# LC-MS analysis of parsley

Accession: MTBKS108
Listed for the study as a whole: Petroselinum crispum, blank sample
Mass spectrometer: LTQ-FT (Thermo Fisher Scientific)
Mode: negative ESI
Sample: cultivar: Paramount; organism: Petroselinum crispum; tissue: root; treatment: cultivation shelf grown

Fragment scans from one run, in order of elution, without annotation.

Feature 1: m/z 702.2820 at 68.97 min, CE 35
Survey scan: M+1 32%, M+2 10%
MZ	Intensity
615.2584	372
614.1982	527
563.8419	525
562.9581	853
561.1927	341
519.2177	1000
518.8398	446
517.7216	562
516.9794	455
480.4960	323

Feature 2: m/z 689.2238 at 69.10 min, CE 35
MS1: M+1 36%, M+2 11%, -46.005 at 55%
MZ	Intensity
615.7947	312
612.6504	869
564.2893	300
562.9609	1000
560.7618	367
560.3255	356
520.7162	380
518.8455	412
517.7245	940
479.8565	304

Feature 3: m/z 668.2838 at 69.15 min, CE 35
MZ	Intensity
612.6514	921
562.9587	1000
562.0773	969
519.2146	760
518.8426	468
516.9783	670
483.7261	558
483.0748	462
481.1364	562
254.0779	511

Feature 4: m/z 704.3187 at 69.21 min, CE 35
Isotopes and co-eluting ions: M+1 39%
MZ	Intensity
614.1768	525
612.6542	704
562.9579	1000
560.3257	600
519.2185	717
518.8443	526
518.4667	376
483.0767	344
480.4948	481
344.1106	434

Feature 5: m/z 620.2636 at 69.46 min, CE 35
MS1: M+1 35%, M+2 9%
MZ	Intensity
614.1755	702
613.6933	476
610.5718	772
563.8403	728
561.2012	900
519.2176	1000
518.8412	456
516.9775	664
480.4930	468
425.1981	344

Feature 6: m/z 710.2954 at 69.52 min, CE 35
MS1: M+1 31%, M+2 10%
MZ	Intensity
620.2674	225
614.1602	197
612.6557	278
548.2449	358
517.7233	304
468.1301	998
450.1197	384
306.0769	1000
288.0661	434
254.0790	334

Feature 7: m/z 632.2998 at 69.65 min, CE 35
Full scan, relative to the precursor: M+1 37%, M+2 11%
MZ	Intensity
273.0926	82
272.0887	1000
254.0783	90
210.0885	26

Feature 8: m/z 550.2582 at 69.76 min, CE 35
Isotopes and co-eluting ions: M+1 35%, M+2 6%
MZ	Intensity
543.3376	512
519.2159	792
518.8445	782
518.4693	1000
516.9744	863
482.4276	711
480.4975	672
425.2007	760
325.1552	586
313.1082	677

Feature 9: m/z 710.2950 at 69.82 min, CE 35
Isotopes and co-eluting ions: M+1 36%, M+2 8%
MZ	Intensity
675.7573	419
674.4911	433
613.7090	364
612.6503	1000
561.2028	759
560.3234	522
516.9771	776
483.7261	430
483.0763	420
450.5077	383

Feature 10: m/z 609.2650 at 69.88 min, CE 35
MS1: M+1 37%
MZ	Intensity
603.4494	406
564.7264	444
563.8412	653
562.9600	1000
561.1987	791
560.3267	683
516.9776	557
483.7308	461
481.1377	807
479.8504	442

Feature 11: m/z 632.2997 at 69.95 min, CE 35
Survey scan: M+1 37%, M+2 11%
MZ	Intensity
613.6958	120
561.1997	188
518.4679	131
516.9793	202
483.0734	141
481.1352	113
274.0943	159
273.0934	298
272.0893	1000
254.0785	302

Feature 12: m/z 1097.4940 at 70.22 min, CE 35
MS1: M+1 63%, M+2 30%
MZ	Intensity
964.8470	937
962.2574	849
959.6905	668
747.1006	402
614.7463	1000
612.6535	860
562.0770	671
561.2012	722
560.3249	506
516.9792	441

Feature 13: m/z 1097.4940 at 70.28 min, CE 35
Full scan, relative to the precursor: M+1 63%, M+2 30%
MZ	Intensity
964.8423	1000
962.2473	720
959.6984	784
846.0780	526
750.2184	1000
748.6525	680
747.1010	592
519.2229	798
516.9779	704
483.0764	495

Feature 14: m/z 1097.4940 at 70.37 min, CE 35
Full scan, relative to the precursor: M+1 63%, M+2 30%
MZ	Intensity
750.2226	818
748.6627	794
747.0969	750
563.8450	591
562.9562	901
562.0787	767
561.1973	667
519.2173	1000
517.7225	997
516.9816	858

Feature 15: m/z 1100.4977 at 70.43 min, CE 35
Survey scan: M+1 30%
MZ	Intensity
967.4374	716
964.8476	992
962.2612	670
614.7494	705
612.6515	943
563.8368	478
562.9604	1000
562.0796	833
561.1993	494
519.2178	857

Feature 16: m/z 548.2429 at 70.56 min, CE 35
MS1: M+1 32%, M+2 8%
MZ	Intensity
527.0706	280
519.2185	1000
517.7230	694
517.6012	395
516.9772	850
516.2708	708
481.1375	867
479.8613	406
450.5081	318
438.9419	271

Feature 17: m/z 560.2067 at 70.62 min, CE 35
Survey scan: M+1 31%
MZ	Intensity
542.1988	1000
520.7159	321
517.7232	360
516.9773	820
516.2180	626
507.9996	231
483.0745	312
482.2292	554
481.1368	522
325.1465	291

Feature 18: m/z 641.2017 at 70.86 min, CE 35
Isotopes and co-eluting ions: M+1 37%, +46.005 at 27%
MZ	Intensity
614.1851	50
562.0765	96
560.3238	53
552.7374	33
521.1446	40
517.7185	55
516.9759	51
505.1533	59
503.1353	1000
313.1080	44

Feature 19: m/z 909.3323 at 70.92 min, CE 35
MZ	Intensity
861.3157	35
767.2722	81
713.2615	1000
612.6545	22
517.7240	23
516.9770	23

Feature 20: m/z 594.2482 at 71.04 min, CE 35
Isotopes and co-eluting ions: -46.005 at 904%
MZ	Intensity
562.9594	427
561.1942	311
552.7907	197
542.2556	208
518.2335	1000
517.7197	410
516.2681	364
498.2626	400
484.2468	793
479.8519	177

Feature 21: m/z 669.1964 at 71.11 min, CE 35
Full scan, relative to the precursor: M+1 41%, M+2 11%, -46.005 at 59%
MZ	Intensity
616.7783	275
614.7509	572
614.2207	256
613.6965	331
562.9591	1000
561.6368	260
559.4529	360
533.2242	235
518.0884	352
516.9754	866

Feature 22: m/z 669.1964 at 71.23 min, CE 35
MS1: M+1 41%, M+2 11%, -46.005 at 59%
MZ	Intensity
614.7463	655
613.6952	419
610.5761	422
563.8409	362
562.9577	1000
560.3301	431
559.4612	417
519.2178	734
517.7244	566
516.9797	753

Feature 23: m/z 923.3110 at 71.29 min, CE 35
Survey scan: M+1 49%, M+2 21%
MZ	Intensity
875.2956	395
781.2517	352
747.2675	638
729.2572	165
727.2405	1000
567.1880	157
561.2012	72
519.2186	98
516.9776	105
481.1406	96

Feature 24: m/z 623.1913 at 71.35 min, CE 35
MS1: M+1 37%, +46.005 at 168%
MZ	Intensity
614.1724	89
562.9586	94
517.7227	132
504.1379	235
503.1353	1000
459.1455	244
383.0758	71
366.0681	84
365.0670	409
339.0870	73

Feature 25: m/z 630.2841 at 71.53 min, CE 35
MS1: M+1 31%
MZ	Intensity
614.7496	261
614.1995	177
562.9579	329
517.7216	196
516.9770	270
483.7231	150
481.1413	230
394.8452	139
272.0891	1000
254.0786	206

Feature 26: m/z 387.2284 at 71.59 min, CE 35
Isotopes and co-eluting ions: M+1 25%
MZ	Intensity
344.2417	687
325.1714	764
320.2948	399
221.0929	1000
197.0059	562
177.7913	314
172.0741	362
165.8534	364
156.9486	346
117.8753	369

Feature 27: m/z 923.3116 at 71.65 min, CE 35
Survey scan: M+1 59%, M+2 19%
MZ	Intensity
847.0781	536
748.6450	654
747.0955	513
690.9529	448
675.7560	383
614.7488	1000
614.1769	595
561.2003	673
560.3309	387
517.7227	895

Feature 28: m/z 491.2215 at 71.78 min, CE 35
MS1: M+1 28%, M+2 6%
MZ	Intensity
483.0767	936
480.9255	444
480.4897	482
480.1737	673
455.1580	977
454.1521	814
445.2594	1000
379.1430	663
354.2831	434
233.9798	449

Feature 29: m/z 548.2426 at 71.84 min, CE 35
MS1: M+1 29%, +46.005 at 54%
MZ	Intensity
519.2173	958
518.8417	682
516.9797	1000
516.7214	347
516.3507	272
483.7270	633
481.1334	463
479.8504	516
479.7372	253
240.2643	255

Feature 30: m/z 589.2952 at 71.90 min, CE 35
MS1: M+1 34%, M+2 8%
MZ	Intensity
562.9587	1000
561.2035	764
560.3304	730
541.2136	454
519.2158	777
518.8437	554
518.4713	579
516.9771	555
483.7295	499
327.7633	475

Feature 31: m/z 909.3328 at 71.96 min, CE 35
MZ	Intensity
846.0808	447
751.7947	322
748.6524	743
747.1010	471
713.2623	479
562.9582	1000
559.4555	455
518.8389	533
518.4694	421
480.4952	426

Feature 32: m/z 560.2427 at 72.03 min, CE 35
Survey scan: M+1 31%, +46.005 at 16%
MZ	Intensity
519.2155	771
519.1057	192
518.4700	476
517.7222	1000
517.4730	178
506.3110	208
459.3188	184
447.0640	198
397.2106	426
388.0585	219

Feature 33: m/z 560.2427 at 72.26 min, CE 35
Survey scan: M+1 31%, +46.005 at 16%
MZ	Intensity
543.5903	259
532.6859	370
520.7167	571
519.2149	1000
518.9670	328
518.8438	518
516.2354	404
479.8505	503
152.0809	284
151.9483	275

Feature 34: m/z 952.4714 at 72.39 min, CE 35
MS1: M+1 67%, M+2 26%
MZ	Intensity
934.4674	735
823.4296	539
750.2237	732
677.0305	736
645.3930	646
614.7458	797
610.5745	513
561.2054	752
519.2183	828
517.7241	1000

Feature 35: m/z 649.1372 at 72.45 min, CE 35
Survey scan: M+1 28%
MZ	Intensity
614.7491	848
563.8486	421
562.0794	1000
519.5953	401
518.8469	597
517.7218	867
515.1334	402
502.5181	344
481.1425	398
394.8337	343

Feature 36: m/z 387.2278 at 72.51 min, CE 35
MZ	Intensity
366.7446	29
349.3405	25
343.2386	68
341.1090	1000
306.8806	30
267.2596	41
258.1858	76
122.9450	34
103.9994	34
103.9852	29

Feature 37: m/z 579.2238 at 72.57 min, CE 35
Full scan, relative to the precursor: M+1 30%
MZ	Intensity
568.8721	267
562.0777	850
561.2068	360
558.5851	274
520.2147	313
519.2176	1000
516.9738	605
479.8521	398
466.1855	293
414.9510	268

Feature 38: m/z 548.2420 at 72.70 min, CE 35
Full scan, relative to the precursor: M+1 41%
MZ	Intensity
519.5817	366
519.2175	685
518.8455	616
518.0963	529
517.7233	1000
516.9781	833
502.5258	526
483.7292	419
483.0752	412
469.4726	364

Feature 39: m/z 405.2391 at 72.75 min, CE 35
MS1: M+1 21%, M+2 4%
MZ	Intensity
362.2535	354
361.2499	1000
343.2401	27
278.2135	33

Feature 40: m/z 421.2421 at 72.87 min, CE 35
MZ	Intensity
416.8911	243
408.9904	365
390.4330	210
383.2697	233
357.2467	1000
345.1776	214
186.0626	232
175.8815	207
130.8943	252
109.9788	216

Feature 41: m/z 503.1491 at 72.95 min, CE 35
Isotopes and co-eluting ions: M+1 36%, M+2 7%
MZ	Intensity
483.0756	1000
404.9403	397
390.1399	472
390.0578	381
387.3946	420
372.8651	481
327.7655	461
263.9246	365
170.9008	355
161.8474	410

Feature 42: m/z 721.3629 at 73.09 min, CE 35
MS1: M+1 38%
MZ	Intensity
690.9449	428
675.3640	1000
614.7444	357
614.1795	221
613.6988	229
563.8392	251
560.3273	458
519.2170	437
518.8401	344
518.4709	267

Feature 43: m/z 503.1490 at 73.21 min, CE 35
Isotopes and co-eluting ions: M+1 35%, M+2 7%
MZ	Intensity
482.7539	657
481.7885	1000
471.9499	752
435.1866	685
368.4003	665
308.2758	987
247.2043	769
204.8558	745
167.1502	802
141.1339	735

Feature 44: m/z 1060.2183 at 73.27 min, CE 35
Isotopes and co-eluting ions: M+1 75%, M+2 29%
MZ	Intensity
809.1486	1000
808.1489	26
750.2134	25
748.6609	26
747.0989	27
563.8380	24
562.9570	31
519.2168	35
517.7230	30

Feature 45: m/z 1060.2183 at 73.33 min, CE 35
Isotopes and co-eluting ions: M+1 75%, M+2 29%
MZ	Intensity
959.7172	67
839.1749	47
810.1524	501
809.1489	1000
748.6575	72
747.1044	73
614.7413	50
562.9564	87
562.0773	99
519.2175	106

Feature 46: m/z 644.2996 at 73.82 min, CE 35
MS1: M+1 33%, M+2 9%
MZ	Intensity
614.1755	104
612.6542	167
562.9546	97
560.3295	104
519.5851	97
519.2152	170
481.1383	90
371.2047	91
272.0891	1000
254.0786	179

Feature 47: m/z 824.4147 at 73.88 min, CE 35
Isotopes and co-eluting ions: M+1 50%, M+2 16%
MZ	Intensity
780.4279	1000
750.2142	88
748.6531	55
747.1027	63
746.4409	79
690.9021	57
563.8345	58
562.9558	73
562.0776	84
560.3306	53

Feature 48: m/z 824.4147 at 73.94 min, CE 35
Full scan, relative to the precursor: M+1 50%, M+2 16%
MZ	Intensity
781.4286	264
780.4280	1000
750.2133	106
748.6600	67
747.1050	74
614.7474	111
562.9589	127
562.0782	128
560.3336	77
516.9777	99

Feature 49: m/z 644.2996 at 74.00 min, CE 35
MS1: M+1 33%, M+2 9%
MZ	Intensity
614.7479	1000
562.0789	850
560.3318	413
559.4541	381
520.0917	339
519.2184	703
518.8456	516
518.4714	390
483.7286	436
483.0766	486

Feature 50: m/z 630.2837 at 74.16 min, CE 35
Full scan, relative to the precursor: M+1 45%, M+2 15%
MZ	Intensity
612.6542	295
562.9601	454
560.3275	190
559.4521	171
519.2175	277
517.7219	322
483.7278	209
483.0795	235
272.0891	1000
254.0785	232

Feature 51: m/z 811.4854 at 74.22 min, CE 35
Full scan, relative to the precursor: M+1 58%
MZ	Intensity
750.2176	444
747.0927	616
615.7990	444
614.1754	589
562.9588	926
560.3248	515
519.2230	401
517.7188	1000
483.7253	511
481.1380	589

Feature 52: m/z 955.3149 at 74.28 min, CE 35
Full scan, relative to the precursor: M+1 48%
MZ	Intensity
750.2184	912
748.6451	587
747.0907	564
614.7472	1000
614.1656	414
561.1985	570
560.3281	641
519.2188	738
518.8427	457
480.4991	444

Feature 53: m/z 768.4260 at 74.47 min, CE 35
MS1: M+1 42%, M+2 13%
MZ	Intensity
750.2144	628
748.6504	633
747.0958	780
690.9395	520
675.7612	597
614.7559	921
614.1678	544
561.2017	569
560.3255	621
519.2193	1000

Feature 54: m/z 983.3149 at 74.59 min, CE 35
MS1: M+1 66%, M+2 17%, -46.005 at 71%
MZ	Intensity
690.9306	554
615.8093	585
614.7491	887
614.1533	801
563.8460	708
562.9578	936
562.0790	982
519.2174	1000
516.9714	469
481.1381	677

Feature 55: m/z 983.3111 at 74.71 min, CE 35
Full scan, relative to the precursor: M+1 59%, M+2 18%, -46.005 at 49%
MZ	Intensity
959.6890	514
847.0820	359
748.6571	426
747.0905	676
690.9538	538
563.8442	403
562.9606	1000
519.2220	346
518.4695	442
517.7202	871

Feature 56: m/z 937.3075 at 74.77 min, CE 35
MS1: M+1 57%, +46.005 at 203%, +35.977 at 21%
MZ	Intensity
817.2526	1000
799.2504	361
773.2654	541
750.2187	338
748.6585	323
747.0959	340
625.2067	641
614.1949	318
612.6521	352
517.7228	393

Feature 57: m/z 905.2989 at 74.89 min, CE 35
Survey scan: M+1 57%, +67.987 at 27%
MZ	Intensity
887.2937	1000
875.2947	980
750.2168	213
614.7496	248
614.1762	220
563.8394	111
562.9572	278
519.2191	224
516.9793	135
482.1049	146

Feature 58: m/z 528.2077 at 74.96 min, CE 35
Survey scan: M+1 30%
MZ	Intensity
520.3514	375
519.2180	797
517.7214	848
516.9777	672
483.0752	355
482.1036	522
481.1399	718
479.8516	355
433.1945	440
175.0250	1000

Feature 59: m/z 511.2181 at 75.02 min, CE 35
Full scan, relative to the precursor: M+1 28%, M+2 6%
MZ	Intensity
481.9849	520
481.9295	543
481.1336	841
480.3412	516
479.8514	1000
425.2018	894
273.0006	530
272.9832	475
272.9661	725
140.1169	480

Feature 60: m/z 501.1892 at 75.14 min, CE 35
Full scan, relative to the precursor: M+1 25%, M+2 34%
MZ	Intensity
482.1074	44
481.1358	34
479.8530	30
469.1638	67
433.1869	128
389.1999	29
373.1655	82
329.1763	93
289.1808	85
175.0249	1000

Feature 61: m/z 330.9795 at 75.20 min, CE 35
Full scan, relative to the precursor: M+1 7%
MZ	Intensity
313.2210	1000
313.1809	70
285.7247	68
285.0273	157
210.8726	80
151.0402	79
137.0919	79
137.0848	83
101.9774	75
97.8788	70

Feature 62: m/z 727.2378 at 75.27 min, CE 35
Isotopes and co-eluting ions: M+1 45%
MZ	Intensity
552.1949	325
551.1919	1000
537.1766	128
533.1814	87
519.1656	162
515.1715	98
502.1590	177
501.1557	759
395.1137	112
371.1137	51

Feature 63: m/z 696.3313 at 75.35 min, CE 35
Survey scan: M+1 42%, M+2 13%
MZ	Intensity
675.7603	300
614.1913	200
563.8406	275
562.9576	386
560.3311	339
520.0871	168
519.2150	334
449.9510	152
306.0769	1000
254.0786	339

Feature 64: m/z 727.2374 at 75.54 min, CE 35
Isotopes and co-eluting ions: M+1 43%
MZ	Intensity
605.6069	309
562.9576	1000
520.8401	329
520.7175	296
518.4684	745
517.6022	301
516.9759	867
482.1027	685
406.4380	281
252.8162	304

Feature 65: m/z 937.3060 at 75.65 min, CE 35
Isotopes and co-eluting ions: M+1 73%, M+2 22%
MZ	Intensity
817.2504	692
799.2422	228
774.2675	75
773.2619	690
679.1833	393
653.2026	82
635.1937	143
625.2086	1000
461.1626	82
341.1033	143

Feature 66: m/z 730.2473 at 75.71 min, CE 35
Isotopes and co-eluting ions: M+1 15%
MZ	Intensity
675.7520	460
614.7499	586
614.1722	630
612.6535	1000
562.0740	622
560.3302	674
559.8893	297
517.7219	745
516.9819	903
479.8568	445

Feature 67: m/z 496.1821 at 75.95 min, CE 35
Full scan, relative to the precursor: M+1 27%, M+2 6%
MZ	Intensity
483.7251	27
480.1749	28
433.1885	42
373.1682	35
329.1763	27
176.0281	50
175.0248	1000

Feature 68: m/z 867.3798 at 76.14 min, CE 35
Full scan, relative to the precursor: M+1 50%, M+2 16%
MZ	Intensity
843.1063	1000
748.6563	520
747.1000	575
614.7477	612
562.9567	787
562.0800	688
560.3270	467
519.2169	635
517.7239	789
516.9772	609

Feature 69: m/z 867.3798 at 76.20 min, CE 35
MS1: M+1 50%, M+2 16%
MZ	Intensity
847.0786	635
843.1067	837
750.2244	612
690.9623	666
614.1636	605
562.9549	912
562.0795	943
561.2000	1000
517.7234	836
483.0781	601

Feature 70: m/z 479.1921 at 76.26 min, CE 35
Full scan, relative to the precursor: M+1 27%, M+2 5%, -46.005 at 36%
MZ	Intensity
433.2846	336
433.1909	1000
368.8804	438
343.8711	337
331.8418	342
295.2262	441
263.2204	737
255.7684	379
214.0607	331
165.0545	356

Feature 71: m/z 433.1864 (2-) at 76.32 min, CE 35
MZ	Intensity
614.7484	669
612.6522	915
563.8406	588
562.9593	918
562.0790	801
561.2000	657
560.3274	853
519.2164	936
517.7206	1000
516.9796	674

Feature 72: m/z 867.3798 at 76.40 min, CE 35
MZ	Intensity
750.2108	947
748.6499	698
747.0939	771
675.7541	726
614.7477	1000
612.6526	874
562.9616	748
562.0810	863
560.3275	669
519.2179	686

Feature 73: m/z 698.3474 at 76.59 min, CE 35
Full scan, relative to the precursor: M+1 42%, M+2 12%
MZ	Intensity
614.1389	350
612.6486	393
563.8386	429
562.9610	606
560.3300	332
519.2179	709
516.9773	562
481.1379	423
272.0887	1000
254.0790	600

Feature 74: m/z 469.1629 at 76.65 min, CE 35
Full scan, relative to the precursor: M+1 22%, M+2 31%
MZ	Intensity
399.9528	35
394.8176	63
371.4425	31
366.9427	31
325.1502	68
303.2263	29
175.0756	29
175.0248	1000
174.8071	32
155.1897	33

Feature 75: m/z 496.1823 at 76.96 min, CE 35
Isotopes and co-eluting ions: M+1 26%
MZ	Intensity
483.7259	1000
480.1750	642
479.7914	484
450.0563	469
431.9445	547
400.8640	454
399.7896	557
393.7290	465
297.8770	786
257.1125	467

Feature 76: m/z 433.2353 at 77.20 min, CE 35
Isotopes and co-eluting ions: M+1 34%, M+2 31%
MZ	Intensity
401.2100	47
389.2449	1000
389.1783	24
378.7617	22
357.2188	830
344.2253	27
329.7076	20
306.2073	81
256.8986	25
176.0239	27

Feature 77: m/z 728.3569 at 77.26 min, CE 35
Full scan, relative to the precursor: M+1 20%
MZ	Intensity
690.9249	626
674.4789	369
614.1566	832
612.6598	688
589.8723	333
562.9565	1000
520.3441	448
518.0917	361
481.1411	426
425.1872	382

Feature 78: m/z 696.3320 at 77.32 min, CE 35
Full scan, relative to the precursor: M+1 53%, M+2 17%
MZ	Intensity
690.9360	664
615.7980	345
614.1684	640
562.9592	868
560.3287	314
559.4529	358
517.7214	1000
481.1443	418
325.1526	304
306.0773	562

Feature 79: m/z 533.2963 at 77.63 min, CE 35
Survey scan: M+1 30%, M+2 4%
MZ	Intensity
521.1032	384
520.7285	252
517.7239	1000
517.3484	344
509.7792	279
482.4236	443
482.1949	242
467.0831	270
448.2617	457
327.8930	346

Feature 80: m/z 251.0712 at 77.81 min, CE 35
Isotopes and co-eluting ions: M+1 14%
MZ	Intensity
251.0714	1000
201.7833	127
196.8488	155
188.0827	114
185.8415	100
184.2001	120
183.0981	128
163.9301	122
106.0987	116
105.0435	122

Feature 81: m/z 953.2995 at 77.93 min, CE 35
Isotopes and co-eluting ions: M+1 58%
MZ	Intensity
750.2122	1000
747.1035	579
690.9594	525
614.7443	823
614.1899	429
562.9584	711
562.0766	601
519.2141	535
516.9795	778
481.1405	536

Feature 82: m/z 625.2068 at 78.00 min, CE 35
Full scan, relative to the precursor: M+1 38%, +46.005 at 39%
MZ	Intensity
615.7950	121
563.8353	186
562.9536	147
561.2025	226
519.2132	199
517.7236	251
516.9789	279
505.1485	164
487.1391	1000
325.1597	117

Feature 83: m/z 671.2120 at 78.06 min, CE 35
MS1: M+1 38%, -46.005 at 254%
MZ	Intensity
612.6541	996
563.8444	589
562.9595	1000
562.0815	686
560.7705	338
518.8402	523
516.9758	902
511.1356	344
450.5066	385
238.7342	329

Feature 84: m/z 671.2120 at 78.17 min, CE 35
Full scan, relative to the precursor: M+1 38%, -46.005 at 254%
MZ	Intensity
614.7476	910
563.8361	554
562.9574	701
560.3266	722
559.4523	335
519.5917	384
519.2154	458
518.8439	364
517.7227	1000
327.7545	434

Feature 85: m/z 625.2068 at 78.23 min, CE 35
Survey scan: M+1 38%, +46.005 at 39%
MZ	Intensity
614.7435	732
614.1658	350
563.8408	637
562.9547	1000
562.0779	946
561.2013	966
559.8821	401
519.2209	410
516.9766	627
507.1564	648

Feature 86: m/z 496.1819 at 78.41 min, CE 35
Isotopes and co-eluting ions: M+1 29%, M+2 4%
MZ	Intensity
483.7243	519
481.1373	516
480.4964	617
480.1733	318
449.9390	487
433.1861	822
373.1664	1000
325.1593	376
254.1062	309
175.0247	847

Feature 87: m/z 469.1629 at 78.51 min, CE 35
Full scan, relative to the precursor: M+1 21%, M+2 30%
MZ	Intensity
454.9579	721
454.8589	677
383.6968	649
380.7306	571
354.3338	607
327.7519	966
322.0443	592
288.2798	705
169.8708	1000
136.9113	697

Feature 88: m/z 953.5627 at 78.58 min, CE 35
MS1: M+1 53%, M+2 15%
MZ	Intensity
846.0876	256
815.2371	1000
748.6483	305
690.9708	362
614.7464	525
563.8395	265
562.0784	438
519.2170	580
518.8428	215
517.7236	544

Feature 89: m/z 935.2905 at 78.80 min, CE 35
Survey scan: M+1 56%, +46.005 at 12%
MZ	Intensity
843.1124	736
787.2407	1000
771.2507	654
750.2166	530
677.1685	501
677.0344	472
612.6528	422
562.9575	508
518.8408	280
483.7269	321

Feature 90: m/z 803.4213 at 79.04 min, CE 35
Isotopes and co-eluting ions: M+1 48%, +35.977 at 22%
MZ	Intensity
671.9574	456
615.7990	507
614.7495	944
614.1786	964
562.9560	1000
562.5198	481
562.0764	899
519.2198	628
518.0934	486
483.7283	643

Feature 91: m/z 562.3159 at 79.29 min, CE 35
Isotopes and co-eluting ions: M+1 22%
MZ	Intensity
560.3316	292
543.0121	99
520.2283	136
519.2182	450
518.8404	215
518.4768	206
502.5298	153
502.2955	1000
412.0074	93
325.1649	195

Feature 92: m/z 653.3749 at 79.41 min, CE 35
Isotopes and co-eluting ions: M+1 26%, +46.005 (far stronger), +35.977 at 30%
MZ	Intensity
614.7462	854
614.1895	490
612.6524	850
563.8428	453
562.0809	813
519.2197	1000
517.7240	985
516.9795	393
482.1065	385
480.4992	329

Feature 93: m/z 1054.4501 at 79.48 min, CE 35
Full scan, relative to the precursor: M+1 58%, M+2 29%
MZ	Intensity
964.8464	980
959.7042	722
843.1069	892
796.2909	770
690.9767	718
677.0319	699
562.9590	951
562.0817	833
519.2156	1000
516.9814	706

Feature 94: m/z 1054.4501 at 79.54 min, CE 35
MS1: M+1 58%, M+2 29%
MZ	Intensity
967.4351	126
964.8331	169
843.1091	237
796.2933	1000
690.9717	142
612.6568	163
562.9564	148
562.0797	177
561.2017	156
538.1296	193

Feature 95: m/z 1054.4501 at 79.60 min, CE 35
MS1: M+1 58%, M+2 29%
MZ	Intensity
967.4392	514
843.1135	807
797.2969	1000
796.2951	434
614.1725	663
562.9577	451
562.0770	557
560.3290	604
552.7541	472
516.9771	426

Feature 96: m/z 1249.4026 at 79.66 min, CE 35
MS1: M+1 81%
MZ	Intensity
1129.3501	768
964.8392	949
937.3042	1000
690.9390	568
677.0274	632
562.0802	656
560.3273	615
519.2148	672
518.8439	521
517.7224	908

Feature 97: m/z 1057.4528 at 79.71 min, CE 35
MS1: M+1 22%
MZ	Intensity
1019.7364	386
964.8508	998
847.0754	481
843.1045	483
747.1086	502
677.0315	458
612.6507	812
562.9592	888
517.7236	1000
516.9785	654

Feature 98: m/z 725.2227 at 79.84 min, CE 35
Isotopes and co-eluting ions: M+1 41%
MZ	Intensity
677.0298	21
614.7485	25
562.9550	26
562.0786	28
549.1775	85
531.1667	1000
519.2162	23
517.7233	28
517.1517	53

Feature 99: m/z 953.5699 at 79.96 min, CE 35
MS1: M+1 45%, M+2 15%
MZ	Intensity
843.1097	318
833.2469	1000
815.2412	258
789.2576	287
690.9513	146
677.0255	163
614.7488	307
614.1803	148
562.9589	271
519.2169	282

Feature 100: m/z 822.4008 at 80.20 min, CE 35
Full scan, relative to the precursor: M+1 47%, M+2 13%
MZ	Intensity
748.6556	566
677.0334	502
671.9583	323
614.7504	838
612.6535	810
563.8434	487
562.0806	773
519.5971	361
518.0867	307
517.7240	1000
